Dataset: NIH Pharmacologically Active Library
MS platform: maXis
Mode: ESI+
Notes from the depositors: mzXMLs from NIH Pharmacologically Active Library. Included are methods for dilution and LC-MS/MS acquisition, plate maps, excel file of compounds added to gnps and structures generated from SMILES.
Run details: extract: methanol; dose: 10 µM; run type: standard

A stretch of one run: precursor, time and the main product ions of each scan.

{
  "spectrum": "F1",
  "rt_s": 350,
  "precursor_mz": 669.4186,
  "x": [156.0669, 157.0780, 177.0934, 271.1495, 341.1247, 363.8610, 419.2212, 435.2075, 460.7897, 669.4146],
  "ab": [111, 116, 109, 107, 140, 111, 116, 118, 122, 999]
}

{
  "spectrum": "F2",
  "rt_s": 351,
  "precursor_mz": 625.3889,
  "x": [200.9016, 215.0827, 275.1399, 281.1682, 332.7402, 340.0156, 375.8999, 407.1765, 554.3127, 625.3926],
  "ab": [67, 56, 61, 60, 59, 67, 71, 153, 60, 999]
}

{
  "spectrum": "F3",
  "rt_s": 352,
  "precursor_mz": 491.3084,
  "x": [222.1132, 257.1497, 258.1580, 272.1520, 276.1786, 281.1585, 292.1437, 380.7327, 381.2328, 429.8680],
  "ab": [157, 999, 201, 124, 129, 122, 124, 147, 168, 145]
}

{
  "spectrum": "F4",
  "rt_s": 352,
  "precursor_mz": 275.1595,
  "x": [138.9423, 160.0382, 171.1138, 176.9427, 184.1122, 211.1141, 235.1721, 235.9560, 243.7644, 264.1619],
  "ab": [354, 284, 402, 326, 999, 257, 375, 270, 270, 333]
}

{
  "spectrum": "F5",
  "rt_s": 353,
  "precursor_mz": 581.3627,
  "x": [199.0890, 200.1069, 242.9257, 251.0018, 259.1074, 267.0590, 278.0432, 287.1372, 382.7110, 581.3673],
  "ab": [138, 146, 132, 141, 135, 135, 144, 146, 152, 999]
}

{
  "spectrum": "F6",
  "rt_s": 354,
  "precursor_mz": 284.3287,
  "x": [64.9700, 95.0470, 117.0673, 132.0936, 147.1150, 167.1121, 173.0346, 185.1212, 241.8875, 284.3287],
  "ab": [58, 104, 121, 109, 97, 61, 567, 107, 65, 999]
}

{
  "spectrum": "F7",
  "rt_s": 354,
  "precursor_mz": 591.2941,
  "x": [66.0785, 175.0520, 181.9579, 252.1287, 265.1494, 282.2607, 307.1407, 308.1419, 310.8807, 545.2522],
  "ab": [145, 104, 102, 104, 120, 102, 999, 175, 113, 104]
}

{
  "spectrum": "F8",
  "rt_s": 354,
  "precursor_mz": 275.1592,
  "x": [102.9287, 119.0715, 128.0598, 143.1045, 154.0100, 157.9100, 189.0767, 202.2439, 213.1578, 234.9602],
  "ab": [377, 328, 393, 459, 999, 352, 352, 410, 360, 377]
}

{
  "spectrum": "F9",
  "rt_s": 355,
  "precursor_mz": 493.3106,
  "x": [159.0627, 200.0985, 259.1138, 321.1129, 405.1194, 437.8862, 442.1909, 479.1670, 491.3162, 493.3113],
  "ab": [113, 108, 201, 130, 125, 118, 118, 113, 113, 999]
}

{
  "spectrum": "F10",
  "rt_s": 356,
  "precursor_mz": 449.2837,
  "x": [135.1142, 158.0276, 256.8982, 257.0350, 339.8800, 370.3484, 401.1535, 403.1628, 406.1336, 449.2854],
  "ab": [144, 166, 172, 147, 179, 147, 172, 166, 172, 999]
}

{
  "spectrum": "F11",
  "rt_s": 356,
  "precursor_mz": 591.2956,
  "x": [101.0593, 203.1083, 249.1573, 268.0517, 305.8651, 362.9167, 393.9600, 445.3188, 459.7313, 589.3957],
  "ab": [641, 790, 611, 715, 999, 701, 775, 656, 850, 760]
}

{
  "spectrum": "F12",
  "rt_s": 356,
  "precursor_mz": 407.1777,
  "x": [127.0391, 133.0637, 171.1476, 173.0407, 185.0966, 239.1126, 257.1375, 280.0514, 352.1681, 405.2571],
  "ab": [563, 765, 553, 468, 553, 680, 542, 670, 521, 999]
}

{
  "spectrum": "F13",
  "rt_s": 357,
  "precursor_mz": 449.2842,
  "x": [148.0686, 160.0710, 185.1210, 250.9861, 262.9696, 323.2244, 346.2728, 368.3364, 419.1852, 449.2873],
  "ab": [382, 374, 366, 374, 495, 593, 398, 447, 455, 999]
}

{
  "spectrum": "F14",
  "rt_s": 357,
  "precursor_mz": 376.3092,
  "x": [102.0925, 123.1156, 145.0470, 151.0798, 163.1402, 202.1037, 258.1727, 302.1916, 311.2968, 368.3571],
  "ab": [310, 847, 317, 358, 372, 544, 358, 531, 999, 517]
}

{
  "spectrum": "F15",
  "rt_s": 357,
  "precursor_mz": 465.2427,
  "x": [102.0904, 151.1556, 181.0329, 198.9767, 207.1134, 226.9749, 269.9550, 306.1542, 332.8495, 339.2126],
  "ab": [906, 814, 962, 943, 870, 999, 814, 851, 888, 851]
}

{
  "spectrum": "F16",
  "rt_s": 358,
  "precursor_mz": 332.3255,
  "x": [121.0401, 229.1460, 230.1490, 271.1878, 286.2167, 287.2210, 299.2010, 303.1630, 314.2116, 315.2048],
  "ab": [250, 168, 176, 399, 999, 168, 168, 168, 885, 341]
}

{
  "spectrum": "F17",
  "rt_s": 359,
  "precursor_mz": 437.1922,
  "x": [79.0058, 102.0899, 127.8368, 275.3218, 283.2618, 284.2705, 300.2883, 340.3185, 341.3221, 384.3392],
  "ab": [109, 322, 92, 103, 999, 154, 145, 944, 92, 112]
}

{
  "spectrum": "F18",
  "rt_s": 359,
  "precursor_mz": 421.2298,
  "x": [70.9680, 119.0454, 146.9773, 190.8351, 203.0441, 220.8867, 221.0527, 266.2297, 321.1425, 385.0975],
  "ab": [366, 338, 999, 324, 549, 373, 619, 345, 964, 345]
}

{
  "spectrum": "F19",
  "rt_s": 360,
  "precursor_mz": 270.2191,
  "x": [97.9934, 123.1146, 156.0775, 160.0985, 168.0758, 171.1077, 172.1136, 175.0599, 184.1084, 270.2163],
  "ab": [362, 241, 528, 241, 270, 706, 299, 241, 321, 999]
}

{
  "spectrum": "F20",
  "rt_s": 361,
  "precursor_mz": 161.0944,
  "x": [76.9808, 103.0567, 105.0668, 117.0672, 121.0616, 131.0474, 132.9687, 145.0639, 146.0716, 155.0605],
  "ab": [317, 311, 384, 573, 554, 761, 329, 652, 999, 353]
}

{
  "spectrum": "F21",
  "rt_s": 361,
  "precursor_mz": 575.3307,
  "x": [208.0996, 265.0812, 293.2672, 299.1606, 300.1632, 301.1377, 317.1730, 321.1276, 457.0929, 508.3045],
  "ab": [149, 144, 147, 999, 299, 160, 495, 249, 147, 194]
}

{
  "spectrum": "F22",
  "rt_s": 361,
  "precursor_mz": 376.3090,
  "x": [102.0906, 143.0901, 271.0349, 273.2184, 295.0936, 302.1857, 311.2890, 312.2938, 368.3461, 370.3518],
  "ab": [379, 385, 379, 418, 385, 509, 947, 803, 999, 594]
}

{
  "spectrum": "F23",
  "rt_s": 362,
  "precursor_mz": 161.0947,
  "x": [70.0088, 103.0564, 105.0616, 121.0658, 128.0580, 131.0478, 132.0512, 145.0601, 146.0678, 155.0583],
  "ab": [280, 478, 275, 695, 676, 709, 391, 927, 999, 420]
}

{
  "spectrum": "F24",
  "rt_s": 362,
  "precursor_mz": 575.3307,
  "x": [98.9850, 182.1002, 191.1047, 241.0586, 299.1581, 300.1627, 315.1204, 315.1511, 321.2270, 365.1496],
  "ab": [275, 291, 312, 248, 999, 391, 248, 317, 280, 307]
}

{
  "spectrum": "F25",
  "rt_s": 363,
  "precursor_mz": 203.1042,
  "x": [105.0710, 115.0553, 117.0645, 121.0662, 131.0478, 145.0652, 146.0689, 147.0772, 161.0952, 162.1019],
  "ab": [473, 757, 294, 300, 566, 583, 999, 289, 497, 387]
}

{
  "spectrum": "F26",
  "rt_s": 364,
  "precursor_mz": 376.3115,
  "x": [88.9046, 102.0889, 123.1156, 138.0848, 202.1083, 204.1050, 311.2878, 341.2338, 368.3496, 370.3634],
  "ab": [251, 429, 999, 251, 267, 314, 607, 267, 439, 272]
}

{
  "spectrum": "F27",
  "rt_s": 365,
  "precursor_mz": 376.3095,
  "x": [101.0212, 102.0899, 102.1124, 123.1136, 128.1050, 131.0910, 166.1562, 231.1195, 311.2914, 368.3519],
  "ab": [244, 895, 262, 759, 244, 240, 235, 240, 999, 380]
}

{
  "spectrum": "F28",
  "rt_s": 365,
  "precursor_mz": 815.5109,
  "x": [141.0475, 239.2355, 315.1803, 437.1656, 459.8248, 594.8391, 671.5701, 729.3975, 766.5439, 815.5085],
  "ab": [105, 115, 122, 108, 122, 108, 103, 152, 103, 999]
}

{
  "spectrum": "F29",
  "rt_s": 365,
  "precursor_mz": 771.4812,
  "x": [112.0456, 155.1086, 185.0152, 227.1486, 490.3148, 588.1443, 659.7436, 661.7338, 685.3815, 771.4877],
  "ab": [95, 95, 89, 105, 107, 87, 93, 115, 160, 999]
}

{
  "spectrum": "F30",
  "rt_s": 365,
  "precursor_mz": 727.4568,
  "x": [271.1595, 272.1699, 287.9774, 359.1949, 371.1797, 493.9797, 593.0055, 641.3596, 718.8110, 727.4609],
  "ab": [121, 108, 108, 110, 140, 105, 110, 140, 123, 999]
}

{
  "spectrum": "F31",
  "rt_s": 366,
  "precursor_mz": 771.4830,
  "x": [184.1661, 249.1225, 340.3239, 371.1759, 424.9955, 555.0277, 685.3799, 685.4440, 686.3975, 771.4841],
  "ab": [45, 52, 51, 57, 46, 51, 53, 52, 54, 999]
}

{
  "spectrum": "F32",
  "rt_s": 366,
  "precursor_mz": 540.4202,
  "x": [102.0906, 123.1154, 140.9601, 281.1748, 283.2603, 284.2648, 315.1167, 340.3192, 341.3216, 392.1326],
  "ab": [288, 198, 74, 71, 747, 353, 67, 999, 283, 70]
}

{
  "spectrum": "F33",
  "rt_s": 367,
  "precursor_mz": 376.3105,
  "x": [102.0888, 103.0923, 123.1159, 128.1040, 141.0475, 287.1572, 301.7918, 311.2928, 312.2963, 369.3579],
  "ab": [999, 233, 431, 233, 284, 309, 233, 390, 269, 294]
}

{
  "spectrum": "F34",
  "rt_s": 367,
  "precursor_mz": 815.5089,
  "x": [263.0178, 313.3491, 326.1327, 341.9047, 360.8377, 511.9730, 604.4604, 650.7866, 725.1164, 815.5087],
  "ab": [248, 327, 305, 254, 322, 260, 237, 271, 322, 999]
}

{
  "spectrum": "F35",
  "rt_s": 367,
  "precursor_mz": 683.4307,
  "x": [186.0862, 230.1160, 231.0871, 243.1179, 315.1945, 381.8118, 419.2289, 597.3229, 599.3331, 683.4282],
  "ab": [160, 94, 88, 86, 96, 101, 84, 136, 100, 999]
}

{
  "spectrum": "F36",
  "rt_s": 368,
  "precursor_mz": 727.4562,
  "x": [170.9339, 285.2175, 292.2352, 315.1624, 338.2010, 375.1928, 462.8341, 641.3453, 642.3414, 727.4575],
  "ab": [40, 43, 43, 41, 42, 103, 46, 101, 50, 999]
}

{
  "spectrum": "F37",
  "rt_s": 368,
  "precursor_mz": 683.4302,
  "x": [199.0890, 232.0917, 243.1135, 271.1659, 287.1457, 375.1937, 419.2267, 531.7280, 597.3295, 683.4296],
  "ab": [50, 47, 72, 47, 67, 56, 57, 48, 112, 999]
}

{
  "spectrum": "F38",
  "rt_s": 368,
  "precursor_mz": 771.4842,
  "x": [177.1040, 184.1066, 277.2169, 371.1833, 507.2816, 508.9866, 510.1593, 544.8101, 562.0410, 771.4867],
  "ab": [211, 229, 229, 211, 198, 233, 198, 202, 207, 999]
}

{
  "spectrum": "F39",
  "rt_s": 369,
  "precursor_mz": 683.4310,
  "x": [111.0386, 171.0611, 219.7431, 287.1535, 331.1788, 405.1654, 419.2144, 435.2214, 597.3273, 683.4328],
  "ab": [27, 28, 27, 48, 36, 36, 27, 45, 45, 999]
}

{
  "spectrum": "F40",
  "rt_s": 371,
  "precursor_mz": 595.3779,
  "x": [171.0616, 183.0954, 245.0927, 319.2181, 331.1721, 371.1607, 442.3916, 469.2393, 509.2747, 595.3785],
  "ab": [31, 27, 30, 33, 41, 47, 28, 46, 64, 999]
}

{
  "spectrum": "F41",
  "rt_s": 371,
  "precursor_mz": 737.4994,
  "x": [133.0858, 346.9618, 391.7820, 400.0314, 403.1026, 512.3516, 532.1968, 609.8211, 721.4017, 737.4995],
  "ab": [115, 145, 127, 122, 112, 115, 135, 117, 117, 999]
}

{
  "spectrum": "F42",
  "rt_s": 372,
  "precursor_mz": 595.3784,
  "x": [142.0564, 170.0929, 171.0601, 183.1017, 199.0951, 259.1120, 347.1674, 509.2667, 523.2760, 595.3804],
  "ab": [54, 31, 29, 38, 41, 32, 29, 84, 33, 999]
}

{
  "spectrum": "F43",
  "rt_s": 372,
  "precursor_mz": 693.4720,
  "x": [279.0429, 301.1284, 312.2403, 315.0462, 382.0609, 420.1880, 481.5185, 617.8395, 672.8633, 693.4739],
  "ab": [74, 98, 76, 66, 78, 152, 64, 91, 67, 999]
}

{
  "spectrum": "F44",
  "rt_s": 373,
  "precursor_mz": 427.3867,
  "x": [125.8617, 133.1019, 134.1096, 145.0492, 155.0715, 199.0411, 311.2910, 324.3221, 326.2119, 341.7723],
  "ab": [258, 242, 213, 209, 229, 188, 258, 999, 209, 192]
}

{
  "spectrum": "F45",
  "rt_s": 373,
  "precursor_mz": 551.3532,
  "x": [111.0400, 113.0528, 156.0755, 171.0614, 188.0649, 199.0934, 287.1410, 465.2407, 466.2512, 551.3527],
  "ab": [31, 35, 91, 48, 31, 57, 102, 150, 53, 999]
}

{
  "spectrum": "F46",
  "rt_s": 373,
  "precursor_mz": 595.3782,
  "x": [111.0372, 127.0334, 155.0639, 156.0818, 285.1973, 331.1610, 371.9814, 509.2721, 510.3167, 595.3793],
  "ab": [43, 65, 118, 58, 43, 43, 48, 65, 43, 999]
}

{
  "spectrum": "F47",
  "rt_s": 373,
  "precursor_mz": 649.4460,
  "x": [187.1165, 212.0779, 250.9383, 300.1997, 307.1505, 308.9112, 371.1680, 537.3745, 631.5641, 649.4487],
  "ab": [38, 31, 33, 32, 32, 33, 36, 33, 35, 999]
}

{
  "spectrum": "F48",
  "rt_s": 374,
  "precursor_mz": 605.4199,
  "x": [156.0768, 222.8492, 227.1634, 282.9229, 292.9059, 317.3358, 323.2095, 415.4640, 479.7851, 605.4192],
  "ab": [33, 33, 32, 32, 29, 31, 31, 31, 31, 999]
}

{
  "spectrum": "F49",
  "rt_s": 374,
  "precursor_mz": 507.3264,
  "x": [243.1213, 244.1271, 246.1093, 285.1671, 287.1374, 328.3360, 369.9304, 406.0809, 421.2166, 507.3292],
  "ab": [75, 49, 56, 49, 54, 49, 51, 54, 119, 999]
}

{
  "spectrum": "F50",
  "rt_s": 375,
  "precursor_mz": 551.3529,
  "x": [111.0401, 140.0752, 151.9076, 199.1027, 201.0792, 284.1563, 386.4498, 425.2058, 465.2434, 551.3521],
  "ab": [103, 47, 51, 65, 45, 50, 44, 55, 65, 999]
}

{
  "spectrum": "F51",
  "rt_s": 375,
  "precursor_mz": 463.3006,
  "x": [112.0477, 148.0780, 173.9292, 190.9642, 199.1308, 267.7386, 267.9242, 377.1954, 461.3325, 463.2995],
  "ab": [79, 82, 74, 74, 75, 75, 84, 131, 74, 999]
}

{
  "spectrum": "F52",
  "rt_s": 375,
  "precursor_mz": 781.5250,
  "x": [99.0780, 141.1657, 216.0881, 443.1954, 557.7504, 593.1506, 608.2683, 677.7684, 779.4317, 781.5291],
  "ab": [92, 96, 118, 89, 109, 87, 109, 92, 100, 999]
}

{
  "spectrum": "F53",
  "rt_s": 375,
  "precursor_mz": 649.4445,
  "x": [102.0219, 156.9384, 281.1780, 289.1640, 301.1385, 315.1925, 382.1772, 398.8694, 586.4219, 649.4449],
  "ab": [407, 321, 327, 308, 302, 395, 308, 333, 333, 999]
}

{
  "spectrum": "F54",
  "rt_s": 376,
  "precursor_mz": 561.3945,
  "x": [147.8166, 279.8313, 293.9766, 308.9497, 359.2060, 393.2081, 408.9861, 420.9060, 497.7247, 561.3955],
  "ab": [24, 24, 27, 26, 24, 36, 26, 27, 27, 999]
}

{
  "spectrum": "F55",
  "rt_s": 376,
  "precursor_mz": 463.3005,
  "x": [111.0093, 127.0389, 186.0878, 188.0598, 301.1662, 302.2863, 364.9629, 377.1956, 383.1818, 463.2998],
  "ab": [56, 121, 46, 47, 58, 47, 51, 124, 51, 999]
}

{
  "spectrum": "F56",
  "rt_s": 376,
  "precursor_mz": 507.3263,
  "x": [111.0470, 111.9824, 171.0689, 172.9881, 199.0971, 217.0665, 244.1212, 363.7775, 490.9715, 507.3257],
  "ab": [98, 107, 158, 94, 106, 104, 100, 102, 98, 999]
}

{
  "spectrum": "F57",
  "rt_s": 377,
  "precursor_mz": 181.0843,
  "x": [85.1135, 93.0756, 107.0469, 108.0493, 121.0386, 133.0605, 161.1049],
  "ab": [437, 340, 999, 318, 126, 385, 259]
}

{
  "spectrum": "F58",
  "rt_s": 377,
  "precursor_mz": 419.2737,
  "x": [93.9031, 133.0674, 202.9492, 270.2162, 293.1293, 295.1527, 341.2730, 347.1840, 377.1629, 419.2725],
  "ab": [81, 84, 76, 75, 75, 72, 81, 78, 92, 999]
}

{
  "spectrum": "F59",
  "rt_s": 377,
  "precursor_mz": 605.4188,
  "x": [105.0843, 110.0759, 248.0742, 275.9757, 315.1912, 319.8725, 367.2021, 532.9865, 592.2881, 605.4219],
  "ab": [254, 260, 303, 327, 999, 291, 266, 266, 266, 660]
}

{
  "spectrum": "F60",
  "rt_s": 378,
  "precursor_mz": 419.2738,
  "x": [142.0564, 160.9887, 216.1028, 219.1684, 229.1418, 256.1360, 285.9375, 313.9694, 362.2569, 419.2740],
  "ab": [108, 84, 99, 84, 84, 88, 83, 99, 84, 999]
}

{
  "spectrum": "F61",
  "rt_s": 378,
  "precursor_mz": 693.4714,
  "x": [147.8989, 233.1076, 301.1386, 347.1730, 357.2623, 458.1873, 600.3031, 651.0099, 657.4909, 693.4765],
  "ab": [79, 65, 70, 59, 62, 59, 55, 58, 67, 999]
}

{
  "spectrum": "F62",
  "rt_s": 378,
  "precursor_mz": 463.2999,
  "x": [91.0512, 107.0873, 133.0605, 205.0530, 237.0148, 273.1329, 298.1308, 321.2125, 437.1846, 463.3042],
  "ab": [168, 191, 258, 157, 157, 176, 198, 187, 195, 999]
}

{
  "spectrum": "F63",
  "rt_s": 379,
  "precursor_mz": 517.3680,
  "x": [123.9021, 137.0948, 315.9299, 350.3921, 376.4441, 438.2066, 454.3524, 506.1216, 515.3572, 517.3627],
  "ab": [155, 165, 225, 175, 185, 168, 168, 168, 155, 999]
}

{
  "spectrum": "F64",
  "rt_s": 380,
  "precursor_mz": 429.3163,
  "x": [102.0903, 184.0932, 202.1136, 226.0130, 252.1539, 261.1309, 305.3638, 324.3200, 372.3464, 429.3147],
  "ab": [71, 68, 71, 70, 85, 101, 77, 79, 71, 999]
}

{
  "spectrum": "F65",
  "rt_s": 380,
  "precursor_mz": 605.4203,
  "x": [184.8827, 277.8240, 301.1768, 329.9396, 392.7794, 462.1326, 516.0390, 520.2162, 538.2059, 605.4227],
  "ab": [44, 49, 40, 65, 39, 43, 39, 41, 39, 999]
}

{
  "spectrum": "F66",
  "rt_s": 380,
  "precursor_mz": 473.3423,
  "x": [136.0714, 150.0905, 209.9991, 229.8535, 233.0815, 281.1849, 301.1457, 331.2244, 435.2203, 473.3404],
  "ab": [247, 323, 262, 262, 237, 247, 242, 222, 267, 999]
}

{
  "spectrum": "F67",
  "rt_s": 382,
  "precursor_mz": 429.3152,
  "x": [99.0444, 116.1081, 119.0932, 186.0944, 189.0822, 202.1081, 301.6744, 311.2896, 382.9835, 429.3171],
  "ab": [132, 135, 138, 154, 135, 168, 149, 317, 151, 999]
}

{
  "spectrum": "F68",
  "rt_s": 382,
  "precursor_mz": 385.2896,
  "x": [93.0699, 95.0873, 102.0863, 117.0666, 153.9976, 212.9748, 259.0592, 284.1834, 325.2025, 385.2866],
  "ab": [141, 141, 130, 119, 147, 149, 138, 157, 138, 999]
}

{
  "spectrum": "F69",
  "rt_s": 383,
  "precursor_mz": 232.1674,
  "x": [93.0698, 122.9777, 146.0972, 162.0927, 168.0782, 197.8689, 202.1220, 216.1384, 217.1429, 232.1665],
  "ab": [195, 218, 229, 199, 199, 237, 466, 793, 999, 793]
}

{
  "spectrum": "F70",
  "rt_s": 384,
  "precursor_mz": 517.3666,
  "x": [120.9750, 151.1456, 194.2236, 207.1732, 259.1711, 267.1396, 324.2481, 353.9179, 406.1411, 517.3699],
  "ab": [58, 79, 60, 60, 58, 83, 69, 60, 64, 999]
}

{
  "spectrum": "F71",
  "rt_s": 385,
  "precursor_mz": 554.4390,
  "x": [102.0915, 123.1148, 124.1196, 134.0518, 283.2623, 284.2658, 298.1994, 340.3172, 341.3198, 366.3341],
  "ab": [361, 249, 171, 97, 941, 269, 101, 999, 258, 166]
}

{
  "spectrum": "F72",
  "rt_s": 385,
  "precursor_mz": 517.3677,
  "x": [103.0174, 167.0707, 185.1207, 262.1660, 369.0351, 417.3770, 420.9834, 477.2684, 509.2111, 517.3677],
  "ab": [211, 207, 176, 168, 180, 183, 183, 156, 199, 999]
}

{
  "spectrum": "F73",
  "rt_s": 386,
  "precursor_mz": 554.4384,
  "x": [102.0902, 128.1056, 141.0947, 171.8720, 240.9007, 283.2627, 284.2602, 291.7862, 340.3189, 341.3227],
  "ab": [241, 210, 144, 132, 130, 931, 161, 149, 999, 260]
}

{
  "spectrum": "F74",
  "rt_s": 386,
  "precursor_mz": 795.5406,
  "x": [149.0970, 158.9646, 278.8598, 327.1937, 413.1142, 437.2485, 623.1885, 710.4036, 793.4683, 795.5438],
  "ab": [56, 59, 50, 55, 47, 47, 50, 50, 48, 999]
}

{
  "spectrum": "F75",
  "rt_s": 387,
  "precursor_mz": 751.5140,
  "x": [107.0110, 133.0857, 253.8633, 467.8188, 489.1867, 645.1923, 653.3323, 678.9709, 709.3800, 751.5168],
  "ab": [38, 35, 34, 36, 38, 36, 39, 36, 73, 999]
}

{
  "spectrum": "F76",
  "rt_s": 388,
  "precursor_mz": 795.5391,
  "x": [239.0322, 352.2086, 354.1087, 377.1701, 452.7835, 501.0426, 517.4952, 642.6417, 701.7825, 795.5410],
  "ab": [126, 98, 103, 101, 101, 113, 103, 108, 98, 999]
}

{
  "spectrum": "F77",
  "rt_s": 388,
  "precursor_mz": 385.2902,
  "x": [123.1145, 147.1156, 156.0842, 172.0703, 178.8671, 210.2268, 228.8976, 341.8344, 342.0331, 385.2906],
  "ab": [142, 161, 131, 125, 120, 192, 125, 145, 184, 999]
}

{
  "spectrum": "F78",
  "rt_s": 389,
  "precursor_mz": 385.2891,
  "x": [134.1003, 182.0384, 207.0902, 211.0214, 251.0016, 272.8764, 309.2018, 324.3215, 336.8921, 385.2907],
  "ab": [198, 179, 238, 179, 212, 209, 304, 179, 220, 999]
}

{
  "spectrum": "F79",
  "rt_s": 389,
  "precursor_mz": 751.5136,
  "x": [107.0482, 273.1724, 356.0632, 368.3407, 656.7919, 709.3892, 709.4761, 711.3913, 715.3678, 751.5162],
  "ab": [82, 80, 92, 144, 87, 80, 126, 117, 80, 999]
}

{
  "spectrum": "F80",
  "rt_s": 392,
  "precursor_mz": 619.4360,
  "x": [133.0857, 160.1185, 297.2515, 317.9068, 391.7343, 437.2234, 462.7527, 617.2056, 617.3777, 619.4355],
  "ab": [23, 22, 27, 26, 23, 39, 23, 33, 28, 999]
}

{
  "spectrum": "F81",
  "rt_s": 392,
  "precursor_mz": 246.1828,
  "x": [148.0853, 179.9816, 203.1363, 216.1413, 221.1072, 230.1502, 231.1582, 231.1920, 232.1631, 246.1864],
  "ab": [213, 236, 251, 228, 236, 632, 520, 202, 228, 999]
}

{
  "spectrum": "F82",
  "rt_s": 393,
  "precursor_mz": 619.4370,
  "x": [159.0576, 201.9920, 377.1203, 437.2334, 438.2258, 542.5922, 568.6765, 617.4040, 617.4711, 619.4380],
  "ab": [13, 15, 13, 21, 17, 13, 15, 16, 15, 999]
}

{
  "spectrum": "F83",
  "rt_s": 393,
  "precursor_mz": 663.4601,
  "x": [75.9573, 218.9151, 255.8718, 322.8700, 343.2309, 377.1938, 421.2085, 552.3722, 659.7028, 663.4620],
  "ab": [92, 89, 81, 89, 89, 90, 83, 100, 112, 999]
}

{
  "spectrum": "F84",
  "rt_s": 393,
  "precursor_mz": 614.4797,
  "x": [134.0888, 141.1563, 144.0752, 175.0941, 284.1129, 311.2913, 315.9901, 354.0642, 368.3450, 489.8037],
  "ab": [901, 770, 868, 901, 802, 802, 819, 950, 999, 966]
}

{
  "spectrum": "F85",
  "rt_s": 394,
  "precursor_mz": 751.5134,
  "x": [302.2000, 385.1405, 412.1927, 447.2233, 671.9623, 709.3619, 709.4089, 710.3757, 711.3672, 751.5162],
  "ab": [95, 76, 86, 86, 94, 79, 83, 104, 125, 999]
}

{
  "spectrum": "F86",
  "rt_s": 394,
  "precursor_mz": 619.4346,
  "x": [126.8956, 129.9905, 168.0269, 250.1731, 357.1535, 407.2656, 437.2350, 501.3420, 599.2215, 619.4371],
  "ab": [58, 119, 68, 58, 58, 65, 68, 61, 67, 999]
}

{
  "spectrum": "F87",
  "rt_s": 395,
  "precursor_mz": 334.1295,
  "x": [138.0989, 171.0721, 188.1010, 238.0977, 240.1016, 242.0919, 266.1258, 281.1508, 282.1317, 290.1107],
  "ab": [405, 426, 552, 929, 377, 447, 999, 789, 405, 601]
}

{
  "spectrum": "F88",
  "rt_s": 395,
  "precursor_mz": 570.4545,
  "x": [123.1142, 177.1129, 182.9904, 240.9072, 241.0617, 311.2938, 354.3445, 368.3543, 369.3569, 520.3073],
  "ab": [338, 451, 251, 246, 251, 676, 287, 999, 574, 251]
}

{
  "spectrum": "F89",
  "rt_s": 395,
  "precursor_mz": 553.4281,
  "x": [121.9514, 123.1115, 184.8828, 221.0259, 289.0223, 320.8348, 371.1954, 451.3581, 538.2015, 551.3404],
  "ab": [484, 515, 546, 443, 546, 453, 484, 453, 474, 999]
}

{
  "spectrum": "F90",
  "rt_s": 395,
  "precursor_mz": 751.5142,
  "x": [235.1526, 248.1341, 301.0319, 322.2696, 631.4350, 661.4067, 709.3787, 710.3962, 711.3702, 751.5123],
  "ab": [535, 494, 565, 525, 474, 565, 999, 484, 666, 928]
}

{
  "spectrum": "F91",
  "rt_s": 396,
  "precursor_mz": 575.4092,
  "x": [239.1647, 285.7423, 292.9845, 301.1488, 383.9266, 393.2094, 494.5771, 548.1048, 572.9230, 575.4104],
  "ab": [30, 29, 28, 32, 38, 47, 34, 34, 34, 999]
}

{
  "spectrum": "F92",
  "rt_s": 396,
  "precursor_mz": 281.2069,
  "x": [120.0748, 131.0842, 148.1096, 149.0247, 151.9690, 167.9184, 184.1013, 245.8941, 255.1050, 275.0871],
  "ab": [450, 441, 468, 999, 396, 387, 333, 288, 315, 297]
}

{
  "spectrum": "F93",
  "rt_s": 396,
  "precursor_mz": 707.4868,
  "x": [159.0776, 173.0563, 318.1733, 340.3105, 403.8382, 499.4360, 617.5029, 685.8819, 705.3522, 707.4894],
  "ab": [72, 82, 74, 84, 76, 69, 87, 79, 74, 999]
}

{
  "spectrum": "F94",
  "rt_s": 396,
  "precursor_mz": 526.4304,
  "x": [123.1168, 133.0859, 142.9569, 189.0192, 190.1264, 207.0673, 277.1542, 354.2065, 369.2687, 412.2169],
  "ab": [624, 999, 468, 562, 479, 531, 614, 500, 500, 666]
}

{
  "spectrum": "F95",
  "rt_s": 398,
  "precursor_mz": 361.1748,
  "x": [133.0652, 171.0458, 183.1356, 189.1280, 190.1262, 233.8903, 238.9030, 242.0761, 263.1628, 281.8559],
  "ab": [999, 428, 436, 300, 323, 346, 293, 368, 390, 300]
}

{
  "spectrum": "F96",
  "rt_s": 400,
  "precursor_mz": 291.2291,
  "x": [95.0756, 123.0771, 151.1139, 162.0436, 171.0329, 171.9713, 174.8940, 179.1059, 185.9233, 187.1139],
  "ab": [390, 406, 297, 265, 281, 453, 273, 999, 265, 320]
}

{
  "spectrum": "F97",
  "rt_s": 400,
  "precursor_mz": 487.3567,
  "x": [97.0989, 212.1070, 266.8861, 296.8332, 331.8331, 424.2613, 430.2020, 444.3193, 476.2692, 487.3556],
  "ab": [137, 122, 131, 165, 125, 131, 125, 128, 171, 999]
}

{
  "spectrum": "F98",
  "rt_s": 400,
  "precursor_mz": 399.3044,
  "x": [121.0999, 133.1019, 163.1484, 164.1508, 177.0300, 196.0477, 273.2776, 311.2842, 315.9370, 399.3038],
  "ab": [80, 82, 93, 93, 95, 91, 91, 107, 106, 999]
}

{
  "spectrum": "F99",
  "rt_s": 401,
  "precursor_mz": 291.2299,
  "x": [95.0484, 105.0659, 128.8942, 140.9151, 145.0995, 160.0833, 161.0941, 179.1043, 184.9853, 217.1456],
  "ab": [404, 367, 345, 411, 301, 338, 639, 999, 521, 316]
}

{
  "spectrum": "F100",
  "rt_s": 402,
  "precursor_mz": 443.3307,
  "x": [115.0701, 130.0538, 158.0849, 177.1623, 280.0909, 329.8670, 358.3162, 397.0746, 400.3177, 443.3324],
  "ab": [198, 170, 174, 174, 210, 178, 186, 178, 226, 999]
}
